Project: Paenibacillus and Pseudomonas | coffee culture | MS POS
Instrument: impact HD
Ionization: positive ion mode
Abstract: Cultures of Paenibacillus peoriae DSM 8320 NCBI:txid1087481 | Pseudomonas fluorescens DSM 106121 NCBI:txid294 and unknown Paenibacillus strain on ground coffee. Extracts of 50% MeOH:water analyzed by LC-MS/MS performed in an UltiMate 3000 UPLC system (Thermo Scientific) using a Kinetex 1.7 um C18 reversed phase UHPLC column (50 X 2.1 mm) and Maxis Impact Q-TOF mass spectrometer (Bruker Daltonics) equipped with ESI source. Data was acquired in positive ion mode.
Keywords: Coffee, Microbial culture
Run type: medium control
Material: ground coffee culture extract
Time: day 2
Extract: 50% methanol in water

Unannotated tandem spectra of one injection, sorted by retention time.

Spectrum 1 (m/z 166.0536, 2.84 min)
(148.040, 1000)
(133.014, 999)
(137.033, 896)
(110.017, 467)
(146.025, 455)
(107.030, 432)
(147.032, 416)
(120.040, 396)
(166.053, 346)
(152.059, 341)
(111.013, 317)
(118.022, 311)
(164.036, 257)
(136.037, 247)
(106.022, 241)
(122.021, 216)
(149.046, 187)
(164.110, 186)

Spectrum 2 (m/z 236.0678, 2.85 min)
(148.004, 1000)
(190.057, 712)
(162.058, 526)
(147.032, 430)
(120.004, 377)
(149.011, 301)
(148.040, 267)
(172.044, 226)
(122.020, 184)
(146.024, 159)
(133.014, 131)
(191.062, 121)
(144.044, 111)
(160.038, 101)
(108.001, 98)
(134.021, 88)
(234.086, 87)
(121.011, 83)

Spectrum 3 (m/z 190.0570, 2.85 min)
(190.057, 1000)
(146.024, 619)
(147.032, 487)
(164.038, 400)
(108.001, 373)
(148.039, 294)
(133.013, 258)
(162.058, 233)
(144.044, 206)
(188.079, 188)
(95.003, 186)
(160.043, 169)
(134.022, 146)
(91.008, 134)
(109.009, 129)
(122.019, 102)
(118.024, 100)
(188.043, 89)

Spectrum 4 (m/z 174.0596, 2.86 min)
(174.060, 1000)
(130.026, 737)
(95.003, 311)
(131.033, 198)
(93.011, 172)
(160.067, 149)
(133.015, 139)
(132.043, 136)
(148.040, 121)
(117.016, 121)
(144.045, 111)
(103.010, 99)
(146.060, 87)
(120.038, 81)
(147.032, 74)
(134.022, 68)
(172.046, 67)
(158.026, 66)

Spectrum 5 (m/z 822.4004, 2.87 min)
(368.145, 1000)
(822.405, 774)
(481.235, 448)
(155.058, 402)
(110.029, 256)
(156.042, 236)
(369.140, 202)
(341.157, 192)
(667.323, 168)
(804.385, 166)
(342.142, 145)
(240.075, 140)
(820.393, 131)
(324.131, 125)
(482.234, 117)
(453.239, 115)
(159.058, 102)
(805.383, 90)

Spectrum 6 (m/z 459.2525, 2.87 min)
(263.119, 1000)
(360.179, 704)
(169.101, 324)
(70.012, 224)
(197.100, 203)
(361.182, 201)
(457.194, 178)
(264.120, 161)
(195.060, 146)
(456.204, 116)
(163.005, 104)
(98.015, 103)
(126.015, 91)
(110.028, 91)
(120.041, 67)
(136.038, 62)
(170.107, 62)
(86.050, 59)

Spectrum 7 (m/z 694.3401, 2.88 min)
(159.058, 1000)
(110.028, 662)
(156.043, 641)
(694.339, 635)
(155.058, 602)
(240.075, 278)
(353.169, 262)
(342.144, 187)
(324.130, 137)
(341.159, 127)
(676.324, 120)
(325.171, 116)
(539.259, 115)
(648.326, 114)
(86.048, 106)
(163.006, 95)
(160.061, 94)
(325.116, 89)

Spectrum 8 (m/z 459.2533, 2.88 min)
(263.118, 1000)
(360.180, 619)
(169.102, 276)
(197.100, 203)
(361.181, 184)
(70.013, 172)
(457.191, 160)
(456.200, 144)
(163.006, 136)
(264.122, 130)
(195.059, 97)
(126.016, 96)
(98.014, 81)
(110.029, 80)
(195.084, 64)
(204.076, 63)
(137.023, 56)
(120.039, 55)

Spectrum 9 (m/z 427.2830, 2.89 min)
(183.119, 1000)
(197.100, 691)
(211.118, 506)
(425.171, 437)
(169.101, 411)
(328.209, 406)
(231.148, 346)
(267.129, 284)
(425.243, 271)
(195.058, 250)
(70.013, 226)
(163.007, 201)
(110.029, 174)
(184.124, 159)
(156.068, 158)
(86.048, 152)
(427.284, 148)
(424.163, 144)

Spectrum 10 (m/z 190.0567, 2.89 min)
(190.057, 1000)
(146.024, 533)
(147.031, 504)
(133.014, 390)
(162.059, 349)
(148.040, 302)
(108.001, 233)
(160.042, 233)
(172.043, 210)
(144.045, 207)
(134.021, 172)
(109.007, 167)
(188.077, 149)
(159.035, 140)
(118.024, 128)
(174.059, 121)
(95.002, 115)
(164.039, 112)

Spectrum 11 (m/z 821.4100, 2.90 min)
(821.410, 1000)
(369.128, 971)
(155.058, 623)
(368.143, 576)
(110.029, 483)
(342.143, 476)
(156.043, 464)
(482.223, 396)
(341.159, 374)
(159.059, 308)
(481.233, 304)
(819.311, 234)
(240.076, 227)
(370.131, 226)
(668.309, 221)
(505.237, 220)
(818.359, 218)
(818.393, 218)

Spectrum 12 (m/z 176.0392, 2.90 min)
(130.026, 1000)
(148.040, 729)
(174.060, 702)
(133.014, 690)
(134.021, 683)
(160.042, 666)
(176.040, 406)
(117.017, 328)
(95.003, 269)
(120.041, 257)
(146.059, 245)
(132.005, 238)
(103.010, 232)
(132.041, 231)
(150.020, 211)
(131.031, 204)
(135.028, 204)
(108.002, 203)

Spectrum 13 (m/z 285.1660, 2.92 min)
(183.086, 1000)
(283.126, 876)
(268.099, 826)
(239.157, 786)
(145.067, 564)
(169.070, 475)
(150.057, 449)
(131.048, 434)
(157.067, 424)
(195.062, 419)
(155.051, 416)
(283.090, 389)
(105.025, 367)
(197.105, 351)
(143.048, 338)
(195.087, 337)
(226.062, 337)
(91.007, 321)

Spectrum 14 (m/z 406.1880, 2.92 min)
(136.038, 1000)
(247.085, 307)
(86.048, 196)
(120.040, 133)
(202.060, 107)
(132.063, 105)
(137.042, 82)
(404.142, 77)
(404.194, 58)
(83.996, 56)
(248.089, 53)
(195.061, 44)

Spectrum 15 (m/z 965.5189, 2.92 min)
(285.167, 1000)
(303.180, 486)
(286.172, 205)
(163.007, 131)
(304.181, 124)
(963.492, 77)
(962.429, 73)
(145.014, 72)
(962.493, 68)
(963.459, 67)
(557.250, 65)
(565.286, 62)
(325.098, 54)
(239.156, 54)
(963.385, 53)
(329.161, 42)
(963.312, 40)

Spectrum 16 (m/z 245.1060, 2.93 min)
(120.040, 1000)
(154.039, 835)
(188.040, 626)
(245.110, 602)
(160.042, 587)
(202.057, 584)
(172.044, 539)
(228.077, 483)
(136.038, 465)
(172.080, 442)
(200.079, 427)
(174.061, 416)
(122.020, 395)
(229.052, 391)
(184.045, 379)
(161.049, 360)
(201.074, 342)
(186.063, 335)

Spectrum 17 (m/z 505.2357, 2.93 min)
(505.236, 1000)
(329.161, 359)
(147.008, 359)
(347.172, 245)
(503.204, 227)
(195.060, 191)
(502.183, 168)
(163.005, 144)
(120.040, 129)
(293.135, 108)
(150.055, 103)
(137.023, 102)
(110.028, 98)
(311.147, 92)
(86.048, 81)
(326.196, 80)
(166.053, 77)
(183.119, 74)

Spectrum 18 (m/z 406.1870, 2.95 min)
(136.039, 1000)
(120.040, 372)
(404.172, 314)
(247.086, 308)
(86.049, 212)
(149.036, 180)
(195.059, 174)
(150.057, 166)
(231.097, 148)
(83.997, 144)
(80.984, 139)
(202.057, 139)
(176.038, 128)
(163.007, 123)
(110.027, 110)
(137.024, 108)
(226.060, 107)
(234.137, 103)

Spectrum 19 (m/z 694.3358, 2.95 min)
(159.058, 1000)
(110.028, 856)
(694.336, 849)
(156.043, 777)
(155.058, 707)
(163.006, 573)
(692.252, 412)
(240.077, 320)
(691.302, 268)
(692.359, 250)
(691.350, 244)
(691.238, 228)
(353.167, 214)
(86.048, 205)
(565.287, 171)
(341.158, 162)
(324.129, 138)
(296.133, 130)

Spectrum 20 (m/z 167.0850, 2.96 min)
(138.041, 1000)
(137.033, 909)
(109.033, 383)
(167.085, 153)
(125.031, 149)
(152.058, 139)
(95.015, 138)
(124.024, 92)
(111.012, 67)
(83.011, 65)
(109.011, 62)
(148.040, 55)
(123.014, 54)
(133.013, 50)
(122.044, 49)
(119.020, 48)
(139.045, 46)
(96.022, 44)

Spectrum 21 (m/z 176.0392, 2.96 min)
(148.041, 1000)
(176.040, 695)
(133.014, 634)
(134.023, 631)
(174.060, 540)
(130.027, 466)
(150.018, 458)
(146.024, 295)
(160.041, 288)
(132.042, 248)
(117.015, 244)
(131.035, 202)
(160.065, 193)
(132.008, 178)
(88.991, 163)
(120.038, 158)
(147.059, 153)
(103.009, 152)

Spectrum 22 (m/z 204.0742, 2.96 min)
(161.050, 1000)
(160.043, 632)
(204.075, 421)
(132.043, 311)
(134.022, 294)
(136.039, 251)
(188.043, 233)
(202.097, 230)
(146.026, 223)
(202.062, 161)
(148.039, 157)
(158.027, 157)
(122.020, 156)
(187.064, 151)
(117.018, 140)
(120.040, 135)
(178.055, 134)
(176.037, 129)

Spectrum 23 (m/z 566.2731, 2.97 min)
(159.058, 1000)
(156.043, 930)
(110.029, 859)
(566.273, 320)
(155.058, 311)
(520.263, 128)
(342.142, 114)
(325.115, 106)
(160.062, 98)
(197.100, 82)
(324.130, 77)
(157.045, 75)
(296.133, 63)
(187.057, 58)
(548.261, 56)
(130.026, 50)
(132.042, 49)
(111.031, 49)

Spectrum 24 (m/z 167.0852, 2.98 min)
(137.033, 1000)
(138.042, 520)
(109.033, 374)
(152.060, 345)
(167.087, 252)
(148.040, 212)
(133.014, 206)
(109.009, 186)
(97.032, 127)
(110.018, 122)
(139.001, 115)
(124.024, 113)
(123.050, 112)
(95.013, 96)
(121.034, 92)
(147.033, 90)
(151.053, 82)
(111.012, 78)

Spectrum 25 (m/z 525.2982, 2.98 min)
(110.029, 1000)
(227.090, 826)
(523.210, 374)
(86.048, 353)
(522.208, 315)
(522.178, 304)
(525.294, 289)
(334.095, 272)
(523.250, 264)
(163.005, 261)
(523.175, 254)
(214.081, 206)
(158.084, 205)
(195.061, 182)
(366.119, 136)
(156.042, 131)
(329.159, 127)
(120.040, 123)

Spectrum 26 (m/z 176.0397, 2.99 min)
(133.014, 1000)
(176.040, 870)
(174.060, 793)
(130.027, 752)
(148.039, 673)
(134.022, 606)
(150.021, 400)
(160.042, 339)
(131.033, 324)
(120.040, 321)
(121.036, 320)
(132.006, 303)
(158.028, 295)
(117.017, 272)
(147.030, 265)
(146.049, 255)
(108.002, 248)
(136.062, 245)

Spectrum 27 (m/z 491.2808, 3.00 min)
(329.160, 1000)
(147.009, 813)
(293.138, 787)
(489.204, 620)
(195.059, 515)
(311.146, 487)
(213.065, 427)
(488.203, 399)
(136.038, 394)
(299.122, 394)
(189.025, 353)
(163.005, 330)
(297.057, 298)
(330.169, 292)
(110.028, 262)
(137.021, 262)
(177.024, 227)
(489.299, 224)

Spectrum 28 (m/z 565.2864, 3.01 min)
(159.058, 1000)
(110.028, 818)
(156.043, 804)
(155.058, 326)
(565.286, 309)
(520.263, 153)
(342.143, 114)
(325.114, 106)
(160.061, 102)
(324.130, 102)
(197.100, 97)
(563.239, 94)
(562.216, 84)
(86.048, 73)
(296.133, 73)
(548.260, 66)
(157.046, 62)
(111.032, 60)

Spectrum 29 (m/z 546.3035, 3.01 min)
(546.304, 1000)
(195.059, 443)
(366.231, 298)
(384.243, 222)
(544.226, 78)
(367.234, 77)
(385.247, 65)
(313.165, 51)
(196.062, 45)
(543.234, 45)
(544.305, 41)
(543.266, 40)
(147.009, 40)
(120.040, 38)
(84.032, 35)
(163.006, 34)
(177.024, 30)
(110.029, 26)

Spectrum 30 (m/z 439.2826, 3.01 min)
(183.120, 1000)
(211.118, 922)
(229.132, 570)
(437.196, 461)
(437.175, 436)
(86.049, 309)
(70.012, 307)
(177.024, 269)
(436.169, 251)
(136.038, 232)
(326.192, 224)
(80.984, 217)
(116.029, 213)
(212.121, 193)
(184.120, 188)
(120.040, 162)
(110.028, 154)
(188.041, 142)

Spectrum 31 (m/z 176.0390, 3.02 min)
(133.014, 1000)
(134.022, 960)
(176.040, 615)
(174.060, 573)
(148.039, 425)
(130.026, 345)
(132.041, 278)
(146.025, 253)
(135.054, 248)
(106.022, 232)
(136.062, 226)
(117.015, 223)
(146.059, 218)
(120.040, 209)
(95.003, 198)
(121.039, 193)
(91.007, 175)
(150.021, 167)

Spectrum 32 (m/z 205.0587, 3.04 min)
(205.059, 1000)
(178.055, 649)
(145.030, 470)
(163.042, 469)
(117.028, 467)
(162.035, 449)
(115.012, 364)
(144.021, 313)
(190.034, 271)
(141.033, 260)
(160.041, 258)
(116.020, 216)
(187.051, 168)
(148.039, 159)
(159.049, 157)
(162.059, 146)
(161.031, 140)
(161.044, 139)

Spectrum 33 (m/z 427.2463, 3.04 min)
(86.048, 1000)
(197.100, 786)
(203.112, 320)
(183.120, 223)
(195.059, 176)
(425.168, 171)
(328.207, 153)
(198.104, 140)
(225.097, 118)
(211.118, 103)
(120.040, 101)
(177.024, 84)
(163.008, 82)
(169.102, 80)
(267.132, 73)
(408.133, 69)
(424.177, 66)
(110.027, 65)

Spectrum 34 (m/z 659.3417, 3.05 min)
(344.168, 1000)
(227.078, 473)
(169.065, 459)
(659.344, 439)
(657.315, 326)
(657.265, 317)
(656.258, 314)
(141.066, 254)
(120.041, 234)
(345.170, 205)
(163.005, 205)
(656.307, 199)
(316.148, 160)
(491.242, 153)
(199.079, 149)
(70.013, 148)
(253.108, 135)
(86.049, 132)

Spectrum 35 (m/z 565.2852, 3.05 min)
(159.058, 1000)
(156.042, 938)
(110.029, 829)
(565.285, 261)
(155.058, 258)
(520.264, 180)
(563.229, 156)
(342.144, 134)
(562.243, 132)
(181.139, 116)
(325.116, 116)
(195.060, 99)
(197.100, 97)
(132.043, 89)
(324.130, 83)
(157.047, 82)
(163.006, 81)
(562.325, 79)

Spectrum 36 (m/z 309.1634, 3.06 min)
(227.069, 1000)
(295.102, 714)
(173.052, 653)
(95.999, 482)
(144.044, 389)
(307.127, 337)
(137.022, 328)
(242.094, 318)
(80.984, 305)
(297.119, 302)
(234.049, 299)
(174.060, 293)
(267.100, 275)
(280.080, 267)
(268.076, 266)
(168.068, 256)
(266.095, 250)
(252.081, 245)

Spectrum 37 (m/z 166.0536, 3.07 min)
(148.040, 1000)
(133.014, 584)
(109.009, 358)
(166.053, 291)
(124.036, 198)
(151.028, 117)
(149.042, 102)
(123.005, 80)
(104.005, 60)
(105.013, 56)
(120.040, 50)
(108.001, 47)
(140.035, 44)
(94.019, 44)

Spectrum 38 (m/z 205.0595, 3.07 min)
(148.041, 1000)
(178.056, 601)
(108.986, 518)
(161.035, 516)
(160.042, 514)
(205.059, 510)
(158.026, 473)
(123.015, 422)
(134.023, 326)
(145.031, 313)
(133.014, 312)
(176.039, 309)
(108.001, 291)
(163.043, 291)
(188.041, 289)
(146.023, 282)
(117.027, 268)
(80.984, 263)

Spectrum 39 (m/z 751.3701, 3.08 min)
(751.374, 1000)
(489.228, 890)
(263.119, 867)
(261.102, 633)
(326.156, 524)
(490.234, 347)
(360.181, 307)
(233.105, 303)
(197.100, 289)
(166.052, 255)
(749.307, 238)
(748.296, 224)
(748.392, 213)
(749.379, 194)
(748.363, 189)
(374.158, 172)
(136.037, 163)
(461.233, 150)

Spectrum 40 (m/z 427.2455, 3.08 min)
(86.048, 1000)
(197.099, 517)
(195.059, 390)
(425.197, 385)
(216.097, 329)
(425.168, 248)
(157.101, 237)
(313.141, 200)
(267.130, 199)
(137.022, 195)
(203.111, 194)
(163.006, 178)
(120.040, 159)
(185.100, 156)
(183.118, 137)
(136.039, 132)
(190.059, 128)
(410.151, 121)

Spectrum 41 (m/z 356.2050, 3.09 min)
(354.122, 1000)
(354.159, 742)
(86.048, 465)
(197.100, 315)
(331.151, 214)
(163.089, 187)
(129.027, 185)
(216.077, 175)
(310.128, 175)
(312.109, 173)
(336.111, 163)
(202.062, 163)
(294.093, 152)
(98.014, 151)
(339.123, 147)
(80.984, 146)
(268.077, 142)
(163.005, 141)

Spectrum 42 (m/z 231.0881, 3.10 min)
(215.056, 1000)
(231.089, 505)
(216.063, 432)
(121.036, 327)
(199.058, 166)
(186.061, 46)

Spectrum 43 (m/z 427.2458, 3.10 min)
(86.048, 1000)
(197.100, 588)
(185.099, 572)
(195.059, 569)
(425.191, 531)
(157.099, 480)
(267.132, 312)
(120.040, 264)
(163.007, 247)
(281.131, 234)
(231.088, 227)
(424.197, 211)
(211.117, 206)
(216.094, 202)
(110.027, 200)
(313.139, 195)
(214.045, 193)
(188.042, 192)

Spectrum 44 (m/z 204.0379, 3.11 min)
(148.040, 1000)
(204.038, 920)
(118.024, 809)
(158.025, 730)
(133.014, 633)
(178.056, 449)
(130.027, 438)
(176.039, 391)
(146.024, 365)
(160.041, 354)
(159.033, 267)
(175.031, 236)
(134.022, 235)
(115.012, 217)
(147.031, 211)
(186.025, 196)
(117.015, 179)
(161.048, 173)

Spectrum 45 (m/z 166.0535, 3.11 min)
(148.040, 1000)
(133.013, 436)
(166.054, 214)
(109.009, 192)
(124.038, 135)
(137.033, 132)
(122.021, 116)
(147.032, 98)
(108.001, 82)
(146.022, 79)
(94.020, 79)
(164.037, 76)
(104.005, 75)
(115.014, 70)
(123.028, 70)
(164.076, 69)
(79.999, 65)
(151.028, 64)

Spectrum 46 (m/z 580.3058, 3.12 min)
(197.100, 1000)
(452.243, 618)
(225.099, 566)
(183.083, 494)
(407.220, 489)
(228.110, 278)
(211.082, 220)
(578.232, 215)
(578.216, 214)
(86.048, 204)
(453.249, 170)
(578.298, 155)
(296.181, 146)
(577.258, 144)
(163.006, 140)
(577.221, 139)
(339.154, 124)
(110.028, 119)

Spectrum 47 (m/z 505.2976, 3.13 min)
(505.298, 1000)
(152.072, 531)
(180.072, 331)
(406.224, 134)
(209.102, 99)
(183.119, 82)
(141.029, 78)
(70.012, 77)
(153.076, 55)
(328.208, 51)
(211.119, 48)
(155.047, 46)
(503.205, 46)
(181.074, 44)
(240.148, 44)
(80.984, 41)
(407.225, 39)
(360.216, 38)

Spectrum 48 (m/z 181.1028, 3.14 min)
(138.041, 1000)
(139.048, 497)
(111.048, 202)
(181.104, 187)
(109.033, 163)
(95.014, 133)
(123.016, 60)
(135.053, 45)
(121.036, 45)
(162.057, 43)

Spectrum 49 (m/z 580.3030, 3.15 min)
(197.100, 1000)
(225.099, 455)
(183.082, 431)
(407.220, 429)
(452.245, 399)
(578.216, 383)
(110.029, 269)
(86.049, 264)
(577.236, 246)
(170.061, 237)
(228.111, 188)
(159.058, 187)
(195.058, 176)
(578.336, 162)
(120.041, 154)
(226.097, 152)
(195.156, 144)
(163.005, 135)

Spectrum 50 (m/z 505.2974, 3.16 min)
(505.298, 1000)
(152.072, 494)
(180.072, 309)
(209.101, 140)
(395.182, 113)
(406.225, 107)
(70.012, 102)
(503.218, 92)
(141.029, 76)
(195.059, 71)
(183.118, 70)
(161.027, 69)
(503.184, 62)
(211.118, 61)
(502.188, 58)
(120.039, 55)
(86.048, 55)
(153.075, 52)

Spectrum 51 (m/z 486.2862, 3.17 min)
(86.048, 1000)
(242.127, 828)
(243.112, 493)
(484.196, 491)
(195.058, 472)
(227.114, 304)
(180.072, 258)
(132.063, 254)
(197.099, 253)
(101.025, 245)
(183.120, 236)
(152.073, 219)
(120.040, 215)
(110.027, 201)
(131.079, 201)
(483.214, 198)
(156.042, 178)
(83.995, 175)

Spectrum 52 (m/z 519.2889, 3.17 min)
(120.040, 1000)
(261.102, 219)
(165.070, 198)
(110.028, 197)
(517.194, 171)
(517.229, 170)
(516.230, 163)
(276.115, 151)
(516.198, 146)
(180.072, 133)
(227.088, 126)
(163.007, 122)
(195.059, 111)
(152.071, 96)
(121.044, 95)
(278.132, 95)
(233.144, 80)
(408.207, 78)

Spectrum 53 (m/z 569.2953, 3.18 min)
(569.294, 1000)
(152.071, 254)
(180.072, 202)
(567.248, 147)
(216.097, 146)
(566.245, 108)
(566.215, 102)
(259.086, 101)
(163.007, 94)
(456.207, 94)
(195.058, 77)
(70.013, 75)
(156.043, 71)
(86.048, 70)
(183.119, 65)
(136.038, 65)
(159.057, 62)
(110.029, 61)

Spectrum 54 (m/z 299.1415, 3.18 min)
(297.143, 1000)
(116.028, 790)
(86.049, 636)
(297.115, 608)
(140.106, 584)
(254.094, 526)
(282.113, 498)
(280.079, 427)
(256.075, 423)
(156.067, 394)
(174.057, 391)
(240.077, 387)
(160.041, 373)
(188.041, 335)
(226.061, 324)
(161.029, 317)
(255.093, 300)
(254.064, 273)

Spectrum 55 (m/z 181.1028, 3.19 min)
(137.033, 1000)
(152.059, 488)
(151.052, 244)
(138.040, 220)
(139.049, 179)
(181.103, 141)
(123.015, 125)
(109.034, 102)
(72.029, 93)
(166.076, 56)
(121.034, 52)
(111.048, 51)
(153.066, 46)
(95.014, 43)
(135.051, 43)

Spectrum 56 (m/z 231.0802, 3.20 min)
(231.079, 1000)
(215.056, 624)
(216.054, 490)
(160.042, 375)
(173.029, 293)
(174.061, 273)
(185.066, 269)
(174.036, 263)
(186.063, 258)
(201.028, 257)
(121.036, 252)
(188.052, 246)
(161.046, 245)
(146.024, 243)
(157.031, 236)
(161.028, 224)
(189.056, 217)
(214.058, 212)

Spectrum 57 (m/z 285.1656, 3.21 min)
(202.060, 1000)
(283.125, 965)
(226.063, 891)
(240.081, 816)
(256.077, 750)
(212.045, 722)
(283.094, 595)
(131.047, 592)
(238.064, 560)
(160.042, 545)
(120.042, 517)
(268.087, 513)
(105.026, 498)
(268.109, 493)
(169.070, 491)
(200.078, 488)
(198.064, 476)
(122.021, 468)

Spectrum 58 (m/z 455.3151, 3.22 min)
(183.119, 1000)
(195.060, 788)
(86.048, 521)
(211.118, 451)
(140.106, 426)
(116.029, 404)
(453.203, 390)
(453.170, 335)
(80.984, 292)
(197.101, 283)
(342.223, 257)
(452.201, 251)
(163.005, 229)
(120.038, 218)
(137.024, 215)
(110.025, 213)
(438.181, 196)
(295.125, 180)

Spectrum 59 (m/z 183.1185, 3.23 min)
(137.034, 1000)
(138.041, 606)
(151.052, 493)
(152.059, 425)
(139.049, 393)
(72.030, 326)
(123.014, 266)
(110.004, 183)
(109.033, 153)
(111.050, 147)
(111.013, 130)
(181.103, 126)
(168.037, 123)
(123.051, 100)
(125.032, 100)
(133.035, 90)
(153.063, 90)
(136.993, 87)

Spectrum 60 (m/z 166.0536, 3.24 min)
(133.014, 1000)
(148.040, 342)
(134.017, 112)
(146.025, 109)
(166.055, 107)
(120.039, 84)
(109.009, 78)
(108.002, 75)
(123.027, 71)
(80.000, 61)
(147.031, 54)
(103.013, 52)
(111.994, 51)
(91.006, 50)
(122.021, 49)
(149.044, 49)
(124.983, 47)
(104.008, 41)

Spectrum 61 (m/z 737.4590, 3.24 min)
(737.461, 1000)
(98.051, 756)
(211.154, 616)
(239.152, 542)
(338.229, 444)
(395.257, 382)
(245.091, 312)
(606.362, 189)
(735.335, 137)
(734.318, 132)
(734.350, 131)
(735.444, 121)
(734.288, 114)
(163.006, 113)
(240.157, 106)
(578.369, 95)
(379.154, 93)
(396.261, 92)

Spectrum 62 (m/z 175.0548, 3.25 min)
(175.056, 1000)
(145.039, 637)
(132.030, 599)
(133.014, 483)
(146.047, 461)
(130.025, 445)
(147.055, 439)
(148.040, 390)
(134.022, 283)
(131.024, 271)
(118.024, 189)
(107.019, 188)
(149.014, 187)
(133.038, 157)
(103.009, 153)
(108.002, 153)
(159.058, 153)
(117.016, 140)

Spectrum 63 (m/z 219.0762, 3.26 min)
(219.076, 1000)
(161.027, 663)
(174.059, 544)
(176.040, 494)
(159.045, 365)
(162.057, 365)
(137.033, 322)
(204.050, 317)
(178.054, 291)
(148.039, 289)
(146.024, 272)
(177.050, 266)
(172.044, 254)
(160.042, 246)
(129.029, 229)
(202.059, 218)
(147.045, 213)
(115.012, 210)

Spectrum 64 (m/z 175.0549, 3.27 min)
(175.055, 1000)
(145.039, 670)
(146.048, 641)
(147.056, 499)
(132.031, 358)
(133.014, 312)
(130.027, 287)
(134.023, 246)
(148.041, 211)
(131.024, 207)
(133.036, 182)
(80.984, 172)
(160.041, 171)
(107.017, 169)
(106.022, 125)
(118.025, 122)
(159.034, 110)
(104.999, 96)

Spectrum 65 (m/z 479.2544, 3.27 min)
(110.029, 1000)
(195.058, 422)
(477.205, 395)
(120.040, 365)
(225.135, 322)
(192.075, 246)
(476.207, 240)
(156.043, 211)
(227.089, 176)
(476.265, 170)
(182.086, 152)
(157.063, 146)
(98.053, 143)
(136.036, 142)
(114.085, 140)
(86.048, 135)
(163.006, 135)
(111.030, 134)

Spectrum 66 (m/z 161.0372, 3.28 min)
(161.037, 1000)
(133.038, 515)
(134.022, 224)
(118.017, 219)
(131.020, 212)
(132.030, 176)
(92.002, 172)
(106.021, 166)
(120.038, 165)
(98.929, 146)
(93.982, 142)
(119.031, 137)
(145.040, 128)
(144.044, 122)
(92.984, 116)
(146.021, 111)
(146.055, 104)
(105.024, 102)

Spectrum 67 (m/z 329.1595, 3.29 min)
(329.161, 1000)
(137.022, 383)
(327.125, 328)
(327.153, 205)
(147.007, 197)
(275.124, 196)
(293.136, 195)
(202.059, 186)
(161.028, 181)
(213.063, 175)
(284.108, 174)
(234.086, 168)
(242.059, 147)
(200.065, 141)
(175.043, 140)
(267.115, 136)
(120.040, 133)
(268.078, 132)

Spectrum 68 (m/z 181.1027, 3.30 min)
(137.033, 1000)
(152.060, 859)
(111.013, 831)
(151.052, 370)
(123.015, 271)
(181.104, 265)
(125.031, 254)
(138.041, 181)
(109.034, 176)
(72.030, 155)
(139.051, 110)
(94.018, 95)
(97.030, 90)
(123.053, 86)
(153.066, 84)
(98.931, 75)
(133.037, 71)
(83.011, 65)

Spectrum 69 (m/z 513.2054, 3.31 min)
(513.206, 1000)
(511.214, 243)
(195.059, 203)
(510.211, 186)
(163.005, 126)
(110.027, 77)
(86.050, 66)
(272.108, 63)
(294.126, 60)
(136.038, 58)
(80.986, 57)
(494.203, 54)
(492.190, 53)
(226.092, 52)
(288.112, 51)
(398.146, 51)
(494.178, 51)
(120.040, 49)

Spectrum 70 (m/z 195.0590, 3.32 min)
(138.029, 1000)
(195.059, 332)
(110.029, 213)
(123.002, 110)
(139.032, 55)
(83.012, 47)

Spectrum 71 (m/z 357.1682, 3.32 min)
(120.040, 1000)
(146.024, 950)
(95.998, 839)
(357.168, 639)
(355.151, 278)
(166.055, 231)
(86.049, 182)
(355.188, 154)
(197.101, 143)
(220.072, 135)
(137.023, 117)
(174.060, 116)
(162.057, 110)
(192.037, 108)
(338.125, 107)
(241.074, 102)
(340.141, 100)
(207.083, 99)

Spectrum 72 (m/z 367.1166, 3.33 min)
(163.006, 1000)
(135.006, 155)
(188.041, 138)
(144.992, 134)
(164.009, 105)
(116.992, 46)
(159.059, 46)

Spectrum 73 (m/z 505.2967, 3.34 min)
(505.298, 1000)
(235.121, 750)
(503.216, 471)
(152.073, 411)
(180.072, 344)
(158.083, 266)
(502.224, 245)
(195.060, 239)
(502.181, 239)
(163.006, 213)
(120.039, 197)
(233.144, 197)
(253.167, 186)
(406.227, 170)
(262.098, 163)
(86.050, 161)
(137.022, 149)
(245.071, 146)

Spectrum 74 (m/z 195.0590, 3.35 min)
(138.029, 1000)
(195.059, 310)
(110.029, 224)
(123.003, 121)
(83.011, 64)
(139.032, 59)
